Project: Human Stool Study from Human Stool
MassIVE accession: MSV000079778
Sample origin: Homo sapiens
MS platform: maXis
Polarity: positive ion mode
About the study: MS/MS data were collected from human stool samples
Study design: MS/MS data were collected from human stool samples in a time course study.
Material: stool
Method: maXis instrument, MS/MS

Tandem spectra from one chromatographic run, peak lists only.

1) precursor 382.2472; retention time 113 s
ions <- data.frame(mz = c(110.071, 120.078, 129.100, 130.084, 138.068, 152.085, 155.075, 159.080, 166.060, 176.098, 178.050, 178.132, 192.102, 197.055, 200.077, 202.085, 219.059, 220.104, 223.155, 224.142, 234.122, 237.135, 267.986, 280.161, 311.095, 320.141, 363.154, 380.184),
  intensity = c(719, 179, 135, 137, 236, 145, 144, 163, 189, 137, 152, 538, 209, 162, 159, 190, 142, 170, 1000, 172, 172, 172, 135, 137, 147, 161, 155, 154))

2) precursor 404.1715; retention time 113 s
ions <- data.frame(mz = c(117.074, 128.104, 129.103, 130.085, 136.075, 142.087, 150.055, 169.099, 173.133, 175.073, 178.049, 180.099, 185.130, 186.118, 196.057, 197.132, 211.082, 217.093, 217.121, 222.092, 246.043, 289.017, 304.116, 307.738, 312.024, 341.154, 402.175, 404.173),
  intensity = c(163, 186, 169, 198, 186, 244, 441, 178, 190, 183, 334, 180, 197, 164, 283, 161, 356, 163, 220, 166, 158, 242, 695, 154, 183, 185, 244, 1000))

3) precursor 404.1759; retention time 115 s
ions <- data.frame(mz = c(102.054, 129.102, 136.043, 150.054, 151.058, 157.134, 159.094, 162.057, 170.057, 173.126, 174.109, 178.051, 183.110, 196.056, 208.061, 209.119, 214.109, 215.115, 216.115, 244.090, 270.080, 290.111, 304.119, 312.034, 326.170, 340.133, 385.180, 402.188),
  intensity = c(204, 231, 351, 1000, 202, 299, 243, 291, 216, 331, 220, 443, 243, 254, 387, 254, 229, 227, 239, 189, 272, 231, 235, 231, 210, 193, 210, 218))

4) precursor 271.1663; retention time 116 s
ions <- data.frame(mz = c(58.907, 110.101, 133.040, 136.039, 136.075, 138.097, 150.053, 154.085, 156.085, 165.000, 167.072, 168.078, 169.075, 171.113, 178.048, 182.098, 183.101, 184.079, 188.074, 192.076, 202.079, 208.149, 210.077, 210.129, 247.109, 253.150, 254.085, 271.165),
  intensity = c(155, 151, 153, 173, 248, 166, 162, 179, 182, 246, 332, 320, 235, 205, 214, 339, 155, 143, 147, 143, 236, 168, 168, 194, 169, 160, 160, 1000))

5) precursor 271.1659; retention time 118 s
ions <- data.frame(mz = c(110.069, 122.097, 122.854, 123.045, 126.088, 132.962, 137.083, 150.060, 154.087, 155.045, 156.110, 161.065, 163.059, 165.010, 165.070, 167.071, 168.102, 169.079, 171.117, 175.107, 176.079, 178.048, 182.097, 196.108, 211.081, 228.067, 252.128, 271.163),
  intensity = c(188, 138, 111, 144, 153, 114, 141, 194, 203, 115, 134, 118, 120, 114, 155, 255, 147, 153, 114, 117, 207, 274, 233, 178, 118, 153, 112, 1000))

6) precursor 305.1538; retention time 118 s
ions <- data.frame(mz = c(123.054, 129.102, 130.086, 133.074, 144.102, 150.053, 157.080, 159.116, 160.079, 168.072, 174.079, 185.077, 188.072, 194.025, 196.070, 205.100, 210.091, 215.117, 224.008, 224.110, 228.074, 244.106, 258.115, 273.123, 274.128, 285.193, 303.198, 305.156),
  intensity = c(231, 211, 231, 199, 216, 195, 228, 192, 258, 222, 258, 222, 579, 224, 247, 239, 199, 201, 195, 213, 209, 213, 209, 315, 192, 188, 287, 1000))

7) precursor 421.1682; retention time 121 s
ions <- data.frame(mz = c(102.057, 110.071, 120.083, 135.044, 136.075, 144.081, 159.088, 173.128, 191.073, 196.059, 210.123, 213.089, 220.066, 223.126, 226.105, 228.088, 236.082, 239.107, 264.122, 273.139, 275.114, 294.131, 302.177, 347.133, 402.179, 403.164, 419.229, 421.169),
  intensity = c(230, 201, 232, 174, 180, 229, 167, 161, 163, 251, 217, 161, 193, 222, 209, 208, 167, 156, 176, 176, 171, 185, 200, 198, 161, 169, 184, 1000))

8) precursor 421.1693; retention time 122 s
ions <- data.frame(mz = c(110.074, 129.106, 130.061, 136.077, 144.082, 164.074, 178.049, 180.067, 181.055, 188.077, 190.093, 196.061, 197.054, 226.075, 226.107, 227.083, 228.106, 275.095, 281.087, 290.140, 301.127, 321.115, 347.141, 367.121, 403.154, 419.185, 419.211, 421.168),
  intensity = c(202, 182, 177, 182, 278, 198, 474, 186, 262, 186, 186, 251, 189, 184, 319, 299, 212, 166, 168, 175, 177, 166, 212, 207, 202, 322, 223, 1000))

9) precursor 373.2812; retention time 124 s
ions <- data.frame(mz = c(112.074, 124.040, 129.103, 130.104, 136.038, 163.052, 169.100, 174.088, 178.050, 189.019, 197.165, 199.183, 200.106, 216.104, 225.162, 228.098, 241.124, 242.189, 245.186, 248.125, 263.113, 283.145, 285.154, 356.172, 371.175, 371.188, 371.199, 373.278),
  intensity = c(224, 210, 1000, 410, 203, 204, 238, 342, 387, 296, 452, 197, 226, 228, 573, 222, 190, 237, 258, 197, 278, 365, 287, 229, 384, 312, 579, 301))

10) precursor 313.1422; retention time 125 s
ions <- data.frame(mz = c(120.081, 135.095, 136.038, 136.077, 146.095, 152.068, 162.055, 176.066, 178.051, 180.102, 192.104, 193.106, 197.059, 198.020, 208.029, 208.097, 209.106, 218.084, 235.049, 235.100, 236.091, 249.129, 250.108, 260.090, 267.145, 278.101, 279.043, 297.051),
  intensity = c(208, 176, 276, 222, 292, 182, 186, 246, 213, 179, 393, 189, 204, 276, 218, 1000, 183, 435, 401, 193, 194, 213, 240, 417, 197, 204, 935, 521))

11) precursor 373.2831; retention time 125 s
ions <- data.frame(mz = c(129.102, 134.066, 143.115, 144.079, 152.148, 156.104, 165.049, 171.012, 177.101, 180.132, 195.152, 196.064, 197.168, 199.186, 200.106, 201.131, 224.176, 242.108, 242.188, 254.101, 283.150, 286.122, 302.132, 313.123, 356.271, 358.141, 371.194, 373.280),
  intensity = c(1000, 141, 131, 120, 151, 125, 125, 142, 121, 119, 113, 193, 308, 143, 290, 141, 250, 118, 143, 129, 138, 159, 121, 114, 148, 203, 214, 115))

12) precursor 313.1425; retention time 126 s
ions <- data.frame(mz = c(129.100, 136.040, 136.079, 147.099, 152.072, 162.091, 171.152, 178.053, 180.098, 190.085, 192.100, 198.100, 208.096, 217.096, 218.083, 235.047, 236.091, 250.105, 251.047, 253.066, 254.106, 260.093, 278.106, 279.040, 280.037, 293.152, 297.049, 298.134),
  intensity = c(203, 284, 180, 184, 208, 205, 208, 405, 391, 209, 634, 194, 703, 183, 470, 188, 303, 262, 239, 230, 281, 491, 288, 1000, 206, 191, 506, 189))

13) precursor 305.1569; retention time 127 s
ions <- data.frame(mz = c(108.045, 108.079, 120.083, 122.061, 129.101, 130.057, 136.078, 139.037, 144.081, 146.061, 157.065, 158.080, 176.072, 188.071, 199.090, 202.082, 213.100, 215.114, 232.120, 242.124, 245.114, 258.110, 261.140, 270.073, 273.123, 274.130, 275.112, 305.156),
  intensity = c(129, 134, 224, 140, 180, 134, 148, 152, 191, 287, 152, 141, 132, 395, 204, 150, 164, 148, 254, 133, 130, 138, 137, 148, 378, 348, 195, 1000))

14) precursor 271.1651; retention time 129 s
ions <- data.frame(mz = c(98.097, 100.076, 108.080, 110.074, 114.091, 120.063, 120.082, 123.044, 126.089, 133.097, 136.040, 136.078, 144.101, 148.992, 154.085, 155.089, 164.109, 167.071, 169.075, 171.115, 172.080, 178.074, 190.021, 213.074, 215.089, 229.116, 237.015, 271.166),
  intensity = c(83, 74, 92, 77, 59, 72, 73, 71, 120, 57, 76, 167, 103, 58, 119, 60, 57, 67, 82, 111, 70, 52, 59, 75, 84, 53, 77, 1000))

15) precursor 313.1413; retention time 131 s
ions <- data.frame(mz = c(101.060, 108.047, 136.041, 148.038, 150.057, 152.079, 162.091, 180.100, 188.070, 189.105, 190.018, 190.085, 192.103, 196.060, 207.119, 208.030, 208.098, 217.100, 218.083, 220.097, 236.091, 237.095, 250.110, 254.097, 260.093, 278.107, 279.041, 311.173),
  intensity = c(233, 277, 361, 287, 240, 217, 615, 376, 224, 261, 204, 409, 793, 205, 218, 292, 1000, 297, 651, 244, 555, 217, 325, 247, 738, 309, 299, 273))

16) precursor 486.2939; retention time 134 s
ions <- data.frame(mz = c(120.081, 129.103, 134.062, 136.077, 150.056, 157.096, 178.052, 185.094, 185.165, 186.169, 187.108, 188.110, 196.062, 201.121, 203.100, 213.160, 215.133, 227.060, 227.114, 229.156, 256.127, 270.053, 274.143, 290.091, 314.146, 325.145, 383.034, 445.043),
  intensity = c(71, 84, 87, 134, 95, 105, 57, 299, 216, 66, 1000, 262, 108, 68, 64, 132, 114, 62, 64, 92, 61, 57, 376, 55, 56, 57, 91, 81))

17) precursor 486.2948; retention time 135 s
ions <- data.frame(mz = c(120.081, 129.102, 136.079, 157.097, 185.091, 185.166, 186.169, 187.109, 188.112, 196.064, 197.133, 201.127, 203.103, 203.128, 204.076, 209.098, 213.161, 215.136, 219.060, 229.152, 243.139, 245.112, 274.142, 275.143, 291.089, 293.108, 300.195, 383.035),
  intensity = c(74, 60, 74, 141, 174, 354, 88, 1000, 171, 59, 59, 72, 74, 72, 63, 60, 214, 92, 62, 66, 90, 74, 408, 83, 79, 91, 73, 94))

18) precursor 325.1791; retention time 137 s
ions <- data.frame(mz = c(101.061, 107.063, 107.081, 127.039, 129.101, 136.040, 145.075, 147.090, 148.059, 160.077, 161.112, 185.159, 187.123, 189.103, 190.107, 194.800, 196.061, 207.115, 208.116, 209.120, 220.118, 225.124, 233.016, 249.076, 265.127, 280.166, 306.155, 325.177),
  intensity = c(100, 96, 85, 76, 111, 92, 89, 71, 85, 69, 68, 92, 71, 174, 87, 83, 76, 1000, 108, 124, 71, 214, 73, 77, 69, 87, 73, 797))

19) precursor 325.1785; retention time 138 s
ions <- data.frame(mz = c(101.062, 107.061, 108.044, 110.070, 116.070, 122.083, 136.076, 139.049, 140.087, 146.099, 147.094, 156.078, 161.103, 162.009, 163.088, 185.076, 185.162, 187.082, 189.104, 207.114, 208.116, 210.108, 220.120, 225.126, 270.117, 280.166, 295.140, 325.178),
  intensity = c(66, 178, 53, 79, 87, 82, 76, 54, 72, 52, 58, 122, 75, 54, 59, 79, 64, 61, 158, 1000, 86, 52, 57, 108, 50, 50, 51, 800))

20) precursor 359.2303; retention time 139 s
ions <- data.frame(mz = c(107.050, 136.079, 138.092, 141.066, 143.119, 150.095, 152.074, 152.106, 155.118, 168.100, 176.066, 182.129, 183.113, 184.080, 195.112, 196.098, 196.143, 197.131, 201.124, 203.088, 214.154, 215.136, 219.144, 227.115, 234.074, 244.096, 315.100, 357.176),
  intensity = c(140, 211, 163, 192, 260, 188, 156, 139, 260, 146, 166, 560, 1000, 144, 140, 150, 302, 442, 178, 140, 144, 214, 198, 174, 232, 148, 140, 172))

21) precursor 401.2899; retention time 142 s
ions <- data.frame(mz = c(112.089, 136.074, 157.107, 158.109, 161.108, 170.057, 172.071, 175.124, 179.076, 183.153, 185.092, 187.144, 188.077, 193.104, 211.141, 218.154, 225.063, 225.172, 239.117, 240.147, 245.187, 286.097, 288.204, 347.063, 366.084, 382.117, 399.221, 401.289),
  intensity = c(509, 390, 275, 257, 324, 331, 351, 464, 257, 322, 263, 254, 331, 309, 291, 266, 268, 1000, 277, 277, 266, 257, 658, 309, 344, 304, 637, 815))

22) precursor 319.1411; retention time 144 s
ions <- data.frame(mz = c(103.057, 110.069, 114.092, 128.109, 136.073, 141.099, 143.119, 159.113, 160.115, 161.107, 171.096, 176.080, 177.101, 187.106, 189.099, 230.094, 231.076, 231.169, 232.129, 259.119, 261.129, 274.142, 276.137, 277.133, 284.104, 302.129, 317.193, 319.139),
  intensity = c(53, 65, 147, 60, 57, 57, 152, 1000, 126, 53, 71, 75, 57, 91, 60, 65, 58, 104, 68, 99, 72, 55, 62, 173, 59, 55, 61, 199))

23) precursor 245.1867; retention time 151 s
ions <- data.frame(mz = c(105.069, 115.055, 120.078, 129.101, 130.066, 132.083, 132.100, 136.049, 141.099, 147.046, 158.084, 159.089, 169.078, 170.059, 171.064, 172.075, 179.060, 180.065, 184.085, 186.089, 187.105, 197.072, 198.074, 202.103, 207.118, 215.083, 216.083, 225.068),
  intensity = c(72, 140, 60, 42, 49, 65, 76, 47, 56, 51, 44, 48, 45, 493, 96, 46, 109, 100, 43, 117, 50, 1000, 196, 45, 43, 570, 138, 58))

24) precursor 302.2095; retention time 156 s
ions <- data.frame(mz = c(110.069, 120.081, 124.078, 129.106, 130.067, 132.081, 143.116, 147.047, 147.110, 151.026, 155.085, 157.135, 172.114, 180.108, 198.083, 211.092, 212.104, 214.087, 228.064, 228.107, 231.166, 231.189, 243.128, 255.070, 255.117, 268.091, 300.148, 300.169),
  intensity = c(161, 127, 131, 222, 179, 141, 203, 248, 140, 131, 151, 1000, 125, 129, 158, 160, 139, 147, 124, 177, 191, 134, 122, 250, 231, 143, 124, 123))

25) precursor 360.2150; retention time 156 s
ions <- data.frame(mz = c(103.055, 110.072, 118.084, 120.079, 127.093, 129.069, 129.103, 141.065, 147.048, 156.081, 156.117, 162.053, 162.087, 163.037, 173.104, 183.109, 191.032, 197.083, 197.130, 198.135, 201.126, 209.085, 211.102, 213.115, 215.143, 283.062, 358.142, 358.179),
  intensity = c(185, 259, 173, 227, 204, 206, 316, 200, 297, 325, 183, 244, 185, 186, 177, 216, 286, 173, 1000, 179, 231, 197, 194, 176, 993, 285, 201, 235))

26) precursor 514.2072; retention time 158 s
ions <- data.frame(mz = c(91.056, 114.060, 132.068, 136.075, 148.075, 160.062, 161.066, 172.072, 183.109, 185.124, 185.167, 187.107, 190.071, 198.112, 203.108, 223.103, 254.048, 261.106, 265.127, 270.099, 274.120, 280.119, 281.129, 290.115, 311.162, 333.134, 381.176, 512.227),
  intensity = c(77, 79, 342, 117, 75, 1000, 123, 80, 83, 81, 106, 162, 83, 78, 87, 155, 77, 385, 79, 79, 89, 305, 118, 76, 113, 85, 115, 83))

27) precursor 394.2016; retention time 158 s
ions <- data.frame(mz = c(110.071, 120.082, 122.102, 129.102, 131.047, 143.084, 156.074, 163.041, 184.121, 185.096, 197.130, 207.072, 215.138, 220.115, 221.131, 232.100, 233.167, 233.199, 234.171, 254.149, 265.119, 272.089, 286.113, 289.130, 365.135, 374.175, 392.180, 394.196),
  intensity = c(106, 1000, 118, 111, 78, 79, 86, 83, 81, 100, 122, 88, 267, 89, 104, 128, 271, 81, 85, 79, 111, 81, 98, 100, 102, 93, 220, 82))

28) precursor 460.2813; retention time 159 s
ions <- data.frame(mz = c(114.093, 120.082, 128.066, 129.103, 136.078, 156.082, 157.134, 159.113, 160.117, 161.093, 181.056, 185.129, 185.162, 187.108, 187.143, 190.083, 191.077, 198.094, 201.091, 201.128, 215.135, 229.119, 230.074, 231.102, 242.107, 244.129, 261.142, 300.193),
  intensity = c(78, 85, 65, 67, 75, 68, 78, 1000, 106, 310, 67, 165, 91, 596, 122, 75, 83, 67, 93, 131, 109, 109, 93, 67, 67, 67, 111, 144))

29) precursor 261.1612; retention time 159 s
ions <- data.frame(mz = c(96.048, 103.055, 107.051, 115.054, 120.084, 122.057, 130.066, 135.094, 144.084, 149.105, 152.076, 154.071, 156.080, 158.066, 160.059, 168.078, 173.066, 175.123, 183.083, 184.106, 184.992, 186.069, 187.135, 201.103, 202.084, 205.793, 216.065, 240.149),
  intensity = c(152, 158, 184, 174, 1000, 151, 146, 299, 146, 149, 120, 133, 196, 145, 122, 202, 155, 151, 129, 138, 124, 132, 129, 139, 168, 126, 208, 143))

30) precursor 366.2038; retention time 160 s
ions <- data.frame(mz = c(101.064, 110.073, 119.050, 120.046, 120.082, 121.084, 129.103, 136.076, 138.090, 157.135, 165.057, 167.071, 181.054, 182.084, 187.110, 187.142, 194.100, 210.117, 217.117, 221.099, 221.158, 232.101, 233.166, 239.133, 241.124, 266.093, 364.177, 364.205),
  intensity = c(119, 153, 121, 114, 1000, 137, 150, 230, 158, 406, 277, 149, 148, 201, 146, 115, 122, 198, 117, 136, 152, 117, 181, 150, 116, 119, 116, 165))

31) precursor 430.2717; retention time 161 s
ions <- data.frame(mz = c(110.071, 116.069, 129.104, 136.077, 143.119, 155.073, 157.134, 166.089, 171.113, 171.148, 174.091, 178.091, 182.119, 186.090, 203.142, 214.123, 215.141, 227.097, 228.135, 229.116, 234.076, 239.178, 248.136, 270.181, 313.225, 355.108, 428.189, 428.199),
  intensity = c(67, 80, 95, 65, 1000, 98, 73, 91, 733, 70, 86, 67, 68, 76, 99, 101, 98, 73, 414, 81, 88, 75, 81, 68, 75, 68, 66, 97))

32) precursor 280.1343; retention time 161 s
ions <- data.frame(mz = c(110.073, 119.059, 120.061, 120.082, 121.089, 122.063, 129.102, 147.060, 147.091, 148.076, 149.027, 149.073, 150.074, 152.071, 153.073, 154.090, 156.078, 162.096, 163.126, 165.066, 166.088, 180.103, 181.109, 208.104, 233.167, 235.147, 236.141, 261.166),
  intensity = c(240, 378, 158, 435, 163, 215, 237, 154, 196, 424, 224, 696, 174, 426, 164, 273, 168, 158, 180, 1000, 220, 883, 248, 176, 324, 219, 209, 156))

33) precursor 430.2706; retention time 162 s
ions <- data.frame(mz = c(110.073, 120.083, 123.044, 127.088, 129.103, 130.085, 136.078, 141.106, 143.118, 150.096, 157.097, 157.136, 171.114, 171.151, 173.097, 173.129, 185.131, 190.086, 199.112, 201.125, 203.106, 203.145, 215.140, 228.138, 229.144, 241.072, 313.226, 428.175),
  intensity = c(209, 135, 130, 118, 212, 124, 161, 124, 1000, 141, 149, 213, 770, 171, 158, 105, 213, 110, 123, 111, 127, 147, 290, 451, 109, 106, 193, 118))

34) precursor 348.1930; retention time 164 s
ions <- data.frame(mz = c(110.072, 142.088, 164.117, 166.062, 168.084, 179.087, 183.115, 187.110, 188.114, 193.078, 201.123, 209.142, 211.087, 215.094, 220.111, 223.157, 230.121, 237.136, 238.142, 251.153, 283.107, 299.102, 311.110, 316.179, 317.119, 331.132, 346.129, 346.169),
  intensity = c(927, 155, 235, 609, 125, 138, 116, 336, 120, 131, 138, 333, 141, 119, 419, 271, 118, 1000, 203, 189, 125, 195, 138, 173, 118, 258, 144, 164))

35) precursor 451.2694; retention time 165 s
ions <- data.frame(mz = c(110.070, 116.067, 120.081, 126.058, 128.068, 129.104, 134.065, 136.078, 146.094, 148.080, 153.066, 158.096, 159.084, 163.072, 183.110, 191.123, 207.113, 217.119, 231.103, 260.075, 263.102, 287.096, 303.122, 315.104, 326.094, 384.147, 405.175, 449.209),
  intensity = c(415, 278, 1000, 290, 317, 435, 298, 533, 355, 355, 298, 428, 420, 340, 355, 433, 380, 683, 495, 288, 330, 303, 385, 300, 298, 345, 290, 470))

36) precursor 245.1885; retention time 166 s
ions <- data.frame(mz = c(96.046, 103.056, 104.057, 107.051, 108.057, 110.066, 125.072, 131.052, 132.102, 142.073, 144.087, 148.058, 153.033, 167.076, 169.076, 170.063, 173.060, 174.099, 180.066, 184.117, 196.076, 197.073, 198.076, 199.091, 199.126, 203.121, 215.084, 216.083),
  intensity = c(370, 482, 116, 276, 141, 100, 129, 187, 116, 112, 108, 98, 125, 102, 135, 172, 147, 116, 99, 100, 109, 1000, 299, 130, 103, 132, 407, 211))

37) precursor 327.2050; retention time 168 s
ions <- data.frame(mz = c(120.082, 133.085, 149.080, 156.078, 161.070, 161.109, 164.073, 165.073, 165.098, 170.115, 176.098, 177.113, 184.041, 185.162, 191.087, 196.082, 201.107, 205.095, 207.114, 211.070, 211.126, 213.121, 221.105, 231.168, 233.093, 253.124, 279.103, 325.185),
  intensity = c(542, 1000, 371, 564, 436, 526, 416, 343, 466, 479, 569, 411, 396, 779, 371, 348, 336, 408, 479, 428, 414, 348, 341, 378, 744, 386, 494, 546))

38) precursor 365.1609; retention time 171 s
ions <- data.frame(mz = c(110.075, 120.083, 129.101, 136.078, 147.091, 166.063, 169.105, 181.096, 182.082, 183.077, 189.105, 192.104, 196.096, 201.125, 203.082, 213.059, 226.120, 233.147, 235.113, 265.120, 267.110, 271.105, 281.150, 305.159, 306.164, 307.086, 363.167, 365.166),
  intensity = c(52, 69, 110, 131, 53, 71, 53, 66, 113, 74, 65, 52, 51, 65, 71, 57, 87, 52, 55, 72, 77, 67, 71, 275, 118, 59, 1000, 291))

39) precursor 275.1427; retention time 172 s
ions <- data.frame(mz = c(103.054, 110.075, 115.053, 117.057, 129.106, 130.067, 132.082, 133.086, 136.082, 143.073, 147.064, 148.083, 150.095, 152.068, 156.104, 162.094, 169.073, 173.058, 174.106, 175.095, 177.099, 178.088, 188.069, 204.139, 216.111, 256.104, 257.089, 259.114),
  intensity = c(320, 391, 363, 248, 363, 383, 1000, 358, 391, 230, 228, 228, 234, 216, 246, 365, 265, 216, 240, 240, 220, 214, 252, 212, 218, 271, 263, 242))

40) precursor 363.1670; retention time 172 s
ions <- data.frame(mz = c(110.070, 116.073, 120.083, 136.076, 137.026, 138.095, 147.046, 156.076, 159.041, 161.061, 163.039, 181.095, 182.086, 183.074, 191.037, 201.124, 213.101, 237.055, 239.077, 251.076, 255.067, 263.143, 265.053, 266.056, 283.066, 284.065, 305.161, 363.166),
  intensity = c(64, 57, 76, 130, 95, 56, 78, 59, 56, 68, 179, 80, 86, 57, 72, 73, 68, 58, 58, 59, 176, 69, 109, 62, 211, 70, 414, 1000))

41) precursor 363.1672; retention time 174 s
ions <- data.frame(mz = c(110.076, 120.083, 129.105, 130.090, 135.046, 136.078, 137.026, 139.040, 144.082, 150.057, 157.094, 157.133, 163.042, 176.069, 182.091, 192.065, 224.088, 256.073, 263.141, 283.063, 301.111, 305.161, 306.168, 307.164, 316.169, 344.109, 361.146, 363.168),
  intensity = c(36, 36, 48, 36, 45, 43, 95, 42, 37, 36, 39, 41, 141, 40, 35, 42, 44, 40, 55, 76, 35, 348, 78, 43, 40, 38, 55, 1000))

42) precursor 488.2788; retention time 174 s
ions <- data.frame(mz = c(102.057, 110.074, 129.069, 130.051, 132.104, 136.075, 141.077, 143.119, 159.076, 171.114, 183.116, 187.072, 187.111, 197.133, 200.141, 207.121, 211.105, 213.028, 215.140, 230.114, 231.104, 241.082, 243.136, 244.132, 246.148, 247.119, 258.111, 286.146),
  intensity = c(363, 341, 424, 335, 594, 584, 383, 568, 416, 422, 329, 373, 331, 497, 588, 359, 385, 337, 1000, 383, 363, 349, 669, 446, 481, 428, 381, 673))

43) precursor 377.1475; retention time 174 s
ions <- data.frame(mz = c(120.082, 129.106, 136.078, 139.081, 147.078, 152.075, 152.108, 159.095, 175.127, 180.107, 181.091, 196.117, 200.129, 201.125, 207.118, 234.130, 259.106, 261.139, 315.141, 319.141, 320.145, 330.129, 331.150, 333.191, 362.119, 375.164, 375.207, 377.148),
  intensity = c(194, 70, 99, 69, 62, 64, 61, 96, 61, 60, 77, 80, 59, 83, 58, 50, 70, 133, 51, 720, 57, 86, 53, 50, 61, 82, 61, 1000))

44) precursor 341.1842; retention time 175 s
ions <- data.frame(mz = c(103.040, 110.071, 120.083, 129.103, 135.121, 152.110, 164.073, 164.105, 166.056, 178.126, 193.020, 198.022, 199.183, 204.102, 205.099, 208.101, 216.035, 220.173, 240.136, 241.117, 246.049, 252.116, 268.070, 280.151, 283.064, 324.171, 327.201, 339.197),
  intensity = c(407, 626, 513, 530, 599, 385, 736, 425, 398, 842, 431, 420, 396, 377, 1000, 535, 428, 698, 439, 628, 444, 564, 393, 460, 599, 561, 481, 719))

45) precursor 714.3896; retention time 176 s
ions <- data.frame(mz = c(129.103, 132.102, 147.079, 155.083, 173.131, 204.102, 212.108, 226.154, 227.175, 229.135, 245.081, 254.149, 283.180, 284.189, 303.169, 311.174, 377.194, 379.237, 448.271, 457.249, 458.249, 483.298, 496.264, 511.297, 512.297, 514.271, 515.269, 714.381),
  intensity = c(184, 173, 182, 447, 193, 181, 389, 257, 169, 291, 185, 293, 638, 215, 169, 511, 206, 200, 210, 979, 264, 349, 215, 448, 177, 1000, 244, 715))

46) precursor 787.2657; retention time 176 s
ions <- data.frame(mz = c(136.079, 156.063, 171.114, 198.128, 231.105, 234.161, 245.110, 271.127, 289.147, 311.133, 330.138, 334.167, 380.137, 402.179, 425.247, 428.109, 447.184, 447.224, 528.583, 577.273, 579.273, 597.256, 639.219, 657.240, 658.242, 658.370, 785.415, 787.260),
  intensity = c(109, 129, 88, 101, 88, 84, 128, 115, 84, 84, 98, 90, 111, 100, 89, 87, 95, 98, 88, 208, 111, 188, 210, 1000, 423, 105, 88, 406))

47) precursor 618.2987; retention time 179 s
ions <- data.frame(mz = c(110.074, 120.085, 156.078, 157.078, 159.084, 171.107, 173.080, 180.103, 213.093, 215.137, 217.102, 225.102, 229.126, 235.114, 243.111, 258.155, 261.093, 263.106, 265.154, 279.132, 316.160, 351.959, 357.193, 388.133, 540.022, 616.264, 616.311, 618.295),
  intensity = c(620, 237, 1000, 165, 196, 165, 163, 283, 214, 252, 194, 256, 373, 299, 650, 167, 185, 272, 180, 170, 166, 177, 190, 175, 272, 185, 272, 569))

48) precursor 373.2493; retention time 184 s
ions <- data.frame(mz = c(103.041, 110.074, 120.083, 129.069, 129.103, 132.102, 136.079, 142.087, 143.119, 144.077, 146.061, 152.110, 156.075, 157.136, 169.139, 171.114, 196.146, 197.130, 213.084, 214.111, 214.157, 216.157, 224.144, 233.166, 240.097, 255.114, 355.245, 371.141),
  intensity = c(152, 138, 236, 677, 292, 368, 202, 134, 270, 111, 141, 277, 236, 140, 183, 142, 852, 1000, 117, 139, 396, 118, 137, 234, 114, 136, 190, 145))

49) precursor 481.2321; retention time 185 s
ions <- data.frame(mz = c(110.073, 111.073, 120.082, 130.051, 130.090, 136.079, 138.064, 143.119, 147.078, 152.069, 164.076, 167.092, 172.074, 187.109, 195.087, 197.102, 201.126, 217.099, 218.122, 223.155, 225.100, 235.112, 246.134, 247.150, 264.116, 280.105, 282.126, 479.214),
  intensity = c(495, 89, 1000, 205, 97, 293, 92, 91, 158, 89, 104, 100, 107, 127, 113, 127, 194, 126, 106, 94, 129, 174, 104, 122, 126, 111, 89, 169))

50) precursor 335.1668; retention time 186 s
ions <- data.frame(mz = c(110.074, 119.055, 120.083, 129.104, 135.058, 136.077, 137.076, 142.073, 156.079, 161.104, 174.128, 189.103, 192.103, 195.090, 199.101, 207.122, 208.117, 209.136, 214.091, 222.137, 235.113, 236.114, 237.123, 274.113, 316.116, 316.181, 333.151, 335.167),
  intensity = c(119, 42, 164, 51, 295, 124, 43, 41, 84, 53, 39, 44, 45, 48, 48, 42, 37, 41, 44, 38, 859, 185, 60, 38, 39, 37, 54, 1000))

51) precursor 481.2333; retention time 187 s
ions <- data.frame(mz = c(110.075, 120.083, 121.083, 129.104, 130.051, 136.078, 150.057, 153.069, 156.079, 159.096, 165.065, 170.060, 188.064, 195.097, 215.140, 217.089, 219.152, 231.099, 232.101, 237.127, 244.137, 248.110, 250.119, 251.101, 279.103, 280.157, 288.101, 479.221),
  intensity = c(453, 675, 276, 322, 225, 743, 260, 264, 224, 453, 271, 273, 233, 224, 306, 229, 336, 260, 246, 315, 236, 334, 299, 295, 337, 259, 250, 1000))
